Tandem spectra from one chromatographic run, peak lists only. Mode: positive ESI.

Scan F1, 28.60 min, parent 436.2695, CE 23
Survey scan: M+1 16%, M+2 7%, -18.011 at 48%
* 89.082|79
* 379.285|82
* 396.175|89
* 401.101|88
* 407.044|100

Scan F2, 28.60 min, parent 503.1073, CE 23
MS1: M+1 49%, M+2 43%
* 59.038|23
* 59.083|24
* 88.058|27
* 88.878|22
* 155.078|21
* 167.056|30
* 173.848|22
* 235.284|25
* 240.228|23
* 249.763|24
* 265.174|24
* 281.051|36
* 299.061|100
* 359.030|34
* 405.125|23
* 415.037|63

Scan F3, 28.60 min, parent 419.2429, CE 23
* 53.141|94
* 55.329|74
* 66.357|85
* 83.118|82
* 86.821|77
* 90.349|77
* 121.543|83
* 353.281|100

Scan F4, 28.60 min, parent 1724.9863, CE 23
* 168.326|100
* 185.805|84
* 213.308|83
* 248.763|94
* 257.471|83
* 819.380|85
* 844.412|86

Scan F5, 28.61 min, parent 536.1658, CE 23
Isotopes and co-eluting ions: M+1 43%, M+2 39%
* 62.056|14
* 281.052|21
* 299.062|100
* 325.961|14
* 335.979|14
* 359.028|23
* 399.178|15
* 415.034|34
* 503.108|34

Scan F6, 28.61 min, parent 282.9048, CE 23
* 67.012|86
* 67.085|94
* 90.051|87
* 100.884|97
* 117.091|97
* 218.194|84
* 238.976|89
* 246.096|100

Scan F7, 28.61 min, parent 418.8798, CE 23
* 77.887|82
* 88.978|90
* 93.958|91
* 94.097|80
* 356.151|100

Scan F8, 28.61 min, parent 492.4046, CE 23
* 53.927|88
* 67.059|83
* 71.010|95
* 98.898|87
* 175.212|90
* 249.743|92
* 258.882|89
* 447.469|100

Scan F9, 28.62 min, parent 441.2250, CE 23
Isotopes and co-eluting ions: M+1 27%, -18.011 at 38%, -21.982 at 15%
* 192.172|5
* 262.100|5
* 301.924|5
* 374.828|4
* 397.034|4
* 441.224|100

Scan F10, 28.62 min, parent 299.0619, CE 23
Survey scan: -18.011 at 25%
* 53.969|55
* 201.152|60
* 212.144|55
* 299.061|100

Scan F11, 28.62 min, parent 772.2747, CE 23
* 101.066|58
* 107.967|68
* 108.091|68
* 202.089|100
* 283.211|59
* 348.150|56
* 478.959|68
* 515.407|73
* 659.347|63
* 670.755|62
* 763.227|64

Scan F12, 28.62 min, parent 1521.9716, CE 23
* 151.472|16
* 155.543|13
* 180.937|15
* 182.290|16
* 214.589|13
* 225.297|13
* 263.678|13
* 380.166|14
* 429.040|14
* 1274.989|15
* 1521.969|100

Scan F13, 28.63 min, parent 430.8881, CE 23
* 53.913|37
* 54.017|42
* 55.969|41
* 64.024|43
* 69.946|44
* 173.818|48
* 189.243|45
* 262.108|45
* 352.383|50
* 361.026|100

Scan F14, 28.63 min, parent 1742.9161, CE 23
* 155.438|78
* 173.451|76
* 232.301|91
* 255.649|70
* 273.722|100
* 318.752|76
* 320.054|82
* 346.883|77
* 905.863|89
* 1020.775|89

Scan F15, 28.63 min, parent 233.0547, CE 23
* 69.949|13
* 159.858|14
* 205.179|18
* 226.177|14
* 233.054|100

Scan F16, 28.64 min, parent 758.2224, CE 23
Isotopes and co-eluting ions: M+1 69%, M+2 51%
* 132.929|4
* 149.045|6
* 157.187|3
* 167.056|7
* 221.085|11
* 225.043|4
* 239.095|21
* 281.051|28
* 284.788|3
* 295.104|7
* 299.062|100
* 341.018|7
* 355.069|47
* 355.092|4
* 359.028|29
* 415.036|41
* 429.089|64
* 499.450|3
* 499.498|5
* 503.108|47
* 638.598|3
* 758.222|11

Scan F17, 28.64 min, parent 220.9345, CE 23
* 90.977|100
* 103.990|25
* 162.794|23

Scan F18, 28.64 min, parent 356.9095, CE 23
* 55.063|51
* 65.009|51
* 79.030|53
* 107.943|60
* 178.969|47
* 287.007|100

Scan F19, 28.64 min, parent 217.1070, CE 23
* 69.029|25
* 166.057|28
* 211.026|24
* 217.106|100

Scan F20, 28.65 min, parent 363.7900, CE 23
* 144.174|85
* 149.157|80
* 194.957|100
* 263.229|88
* 335.328|99

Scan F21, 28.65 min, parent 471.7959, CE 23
* 93.063|90
* 100.028|90
* 185.935|99
* 249.889|100
* 350.282|91

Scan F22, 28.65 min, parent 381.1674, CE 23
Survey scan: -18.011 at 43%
* 149.834|7
* 180.108|7
* 202.089|12
* 207.872|8
* 276.307|7
* 357.329|7
* 381.167|100

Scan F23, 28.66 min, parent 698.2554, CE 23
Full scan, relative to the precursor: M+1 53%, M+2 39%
* 180.900|28
* 239.095|74
* 295.103|51
* 369.122|100
* 396.266|29

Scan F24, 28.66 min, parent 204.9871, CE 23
* 88.978|10
* 130.152|8
* 204.987|100

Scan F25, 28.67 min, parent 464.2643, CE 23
* 59.997|83
* 68.035|91
* 78.879|82
* 150.858|96
* 211.104|100
* 349.085|85

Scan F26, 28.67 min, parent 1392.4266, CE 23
* 147.986|88
* 175.071|100
* 214.041|89

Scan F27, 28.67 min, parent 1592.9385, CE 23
* 168.754|97
* 216.410|85
* 309.771|100
* 395.320|84
* 396.924|100
* 431.623|93
* 1486.974|97

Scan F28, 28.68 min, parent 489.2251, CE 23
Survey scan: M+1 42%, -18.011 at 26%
* 68.959|9
* 127.846|9
* 128.141|8
* 277.733|9
* 316.948|8
* 365.387|7
* 395.702|8
* 401.701|9
* 472.795|7
* 489.225|100

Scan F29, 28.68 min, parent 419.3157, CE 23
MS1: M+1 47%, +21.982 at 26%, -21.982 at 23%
* 67.087|96
* 104.039|91
* 237.956|94
* 248.075|100

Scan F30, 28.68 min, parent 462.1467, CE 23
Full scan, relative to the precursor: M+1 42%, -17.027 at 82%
* 72.887|87
* 107.979|86
* 260.839|100
* 307.155|97
* 312.947|99
* 390.282|92

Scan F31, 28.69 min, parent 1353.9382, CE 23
* 309.308|77
* 367.788|78
* 823.436|78
* 895.031|83
* 1203.368|100

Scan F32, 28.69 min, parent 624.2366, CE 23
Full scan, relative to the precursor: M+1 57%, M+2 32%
* 91.060|65
* 239.095|83
* 295.102|100
* 303.768|62
* 587.186|70

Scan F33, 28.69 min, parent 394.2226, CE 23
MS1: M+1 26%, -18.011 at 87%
* 52.063|67
* 76.928|75
* 202.066|100
* 242.784|70
* 340.842|67
* 382.990|82

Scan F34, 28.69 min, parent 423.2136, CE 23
* 140.895|13
* 202.066|17
* 202.169|10
* 238.895|11
* 351.243|13
* 375.278|13
* 423.214|100

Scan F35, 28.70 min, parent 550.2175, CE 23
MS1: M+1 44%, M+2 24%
* 63.094|94
* 201.044|100
* 225.189|99
* 269.327|96
* 545.831|92

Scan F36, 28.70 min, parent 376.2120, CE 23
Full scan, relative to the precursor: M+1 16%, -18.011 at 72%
* 88.978|100
* 153.130|77
* 162.979|86
* 218.269|82
* 231.016|89

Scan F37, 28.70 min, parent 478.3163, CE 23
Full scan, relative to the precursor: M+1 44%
* 77.948|73
* 78.884|69
* 104.993|53
* 202.066|100
* 304.244|59
* 310.175|59

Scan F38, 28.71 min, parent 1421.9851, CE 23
* 350.890|17
* 803.706|18
* 916.512|20
* 1421.976|100

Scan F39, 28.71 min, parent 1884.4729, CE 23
* 162.843|71
* 169.643|71
* 286.344|72
* 372.992|70
* 626.128|71
* 780.809|80
* 840.215|77
* 919.541|83
* 1154.412|98
* 1183.037|86
* 1481.771|100
* 1739.521|86

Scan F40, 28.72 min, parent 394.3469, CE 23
* 73.007|47
* 74.092|45
* 243.779|39
* 347.053|44
* 350.280|47
* 394.347|100

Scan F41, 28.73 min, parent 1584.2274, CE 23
* 162.232|84
* 168.262|81
* 193.234|89
* 279.777|87
* 348.658|87
* 436.744|77
* 438.927|85
* 453.208|85
* 476.459|78
* 504.576|91
* 726.015|83
* 952.703|86
* 1131.318|100

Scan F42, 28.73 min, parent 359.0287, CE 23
* 52.832|88
* 54.017|95
* 83.958|89
* 125.814|100
* 155.129|97

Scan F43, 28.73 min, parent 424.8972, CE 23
* 51.957|70
* 74.892|86
* 96.011|82
* 108.992|100
* 233.862|76

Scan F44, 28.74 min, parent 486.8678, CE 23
* 58.547|81
* 65.428|91
* 71.723|100
* 82.209|84
* 89.697|96
* 114.434|82
* 119.652|90
* 122.512|96
* 140.776|80
* 145.976|84
* 236.750|91
* 337.480|91

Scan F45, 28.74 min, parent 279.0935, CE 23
* 55.927|22
* 63.921|20
* 76.901|19
* 158.065|24
* 188.794|20
* 193.211|25
* 279.094|100

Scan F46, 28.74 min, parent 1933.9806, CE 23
* 189.051|92
* 206.381|85
* 233.652|76
* 429.414|80
* 440.457|83
* 625.650|81
* 691.411|85
* 745.628|97
* 973.318|90
* 1041.080|90
* 1059.249|89
* 1203.128|80
* 1262.823|100
* 1391.637|87

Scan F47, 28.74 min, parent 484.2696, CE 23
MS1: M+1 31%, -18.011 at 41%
* 54.960|82
* 56.001|87
* 92.024|77
* 201.793|76
* 203.060|81
* 216.018|81
* 384.945|100
* 480.032|100

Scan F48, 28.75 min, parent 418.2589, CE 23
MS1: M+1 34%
* 62.372|89
* 106.931|86
* 112.947|85
* 118.818|100

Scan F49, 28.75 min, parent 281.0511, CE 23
* 55.936|65
* 154.902|64
* 218.775|66
* 281.052|100

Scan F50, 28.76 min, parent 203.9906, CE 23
* 48.062|9
* 64.007|10
* 119.016|11
* 187.186|11
* 203.991|100

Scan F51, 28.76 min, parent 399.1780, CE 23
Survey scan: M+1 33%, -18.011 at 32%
* 52.080|2
* 57.921|2
* 194.970|2
* 310.336|2
* 399.178|100

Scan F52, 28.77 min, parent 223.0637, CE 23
* 92.932|13
* 174.885|10
* 211.229|12
* 213.069|11
* 223.064|100

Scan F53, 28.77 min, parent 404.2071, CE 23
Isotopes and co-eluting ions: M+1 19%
* 93.984|100
* 130.972|85
* 214.168|84
* 214.816|100
* 226.052|87

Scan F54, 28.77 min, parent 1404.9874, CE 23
* 159.964|57
* 202.089|100
* 203.097|65
* 344.110|58
* 578.376|58
* 667.017|60
* 1148.812|62

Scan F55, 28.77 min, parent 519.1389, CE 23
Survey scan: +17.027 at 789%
* 55.898|49
* 87.108|57
* 123.059|58
* 243.893|62
* 299.062|100
* 431.041|59

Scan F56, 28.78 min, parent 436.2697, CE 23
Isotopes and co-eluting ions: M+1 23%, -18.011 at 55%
* 76.023|76
* 86.984|80
* 153.961|100
* 386.988|88

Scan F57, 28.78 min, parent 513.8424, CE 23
* 77.952|83
* 273.173|88
* 341.701|89
* 482.070|100

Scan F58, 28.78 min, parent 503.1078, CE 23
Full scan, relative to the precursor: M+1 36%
* 147.828|21
* 149.045|32
* 167.056|36
* 188.191|25
* 202.065|40
* 244.145|22
* 281.052|46
* 299.062|100
* 415.036|100
* 432.998|23

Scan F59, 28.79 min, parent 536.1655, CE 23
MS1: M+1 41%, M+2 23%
* 141.896|19
* 142.960|19
* 179.161|21
* 281.051|37
* 299.062|100
* 359.028|24
* 415.037|40
* 503.107|46

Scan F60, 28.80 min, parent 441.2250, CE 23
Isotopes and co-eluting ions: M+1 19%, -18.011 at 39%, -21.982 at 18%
* 53.995|4
* 60.939|4
* 62.938|5
* 98.856|4
* 144.825|4
* 164.954|4
* 274.782|5
* 317.691|4
* 441.224|100

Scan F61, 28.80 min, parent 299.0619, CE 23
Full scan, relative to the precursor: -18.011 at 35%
* 82.025|36
* 149.855|36
* 299.062|100

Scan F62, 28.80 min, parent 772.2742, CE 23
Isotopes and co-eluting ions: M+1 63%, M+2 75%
* 80.948|100
* 97.067|71
* 110.139|65
* 763.495|67

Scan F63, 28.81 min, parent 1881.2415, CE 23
* 161.924|83
* 200.355|86
* 208.494|87
* 229.234|82
* 787.018|100
* 941.901|93
* 1087.930|86
* 1324.748|91

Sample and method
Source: Homo sapiens
Mass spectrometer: Thermo Orbitrap Exploris 240
Treatment: mock infection
Time: 48 hours post infection
Material: cultured fibroblast cells
Strain: HFF-hTERT fibroblasts
Sample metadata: infection status: Uninfected; chromatography: Reversed phase; Phenomenex Kinetex C18 (100 x 2.1mm,2.6um)
Data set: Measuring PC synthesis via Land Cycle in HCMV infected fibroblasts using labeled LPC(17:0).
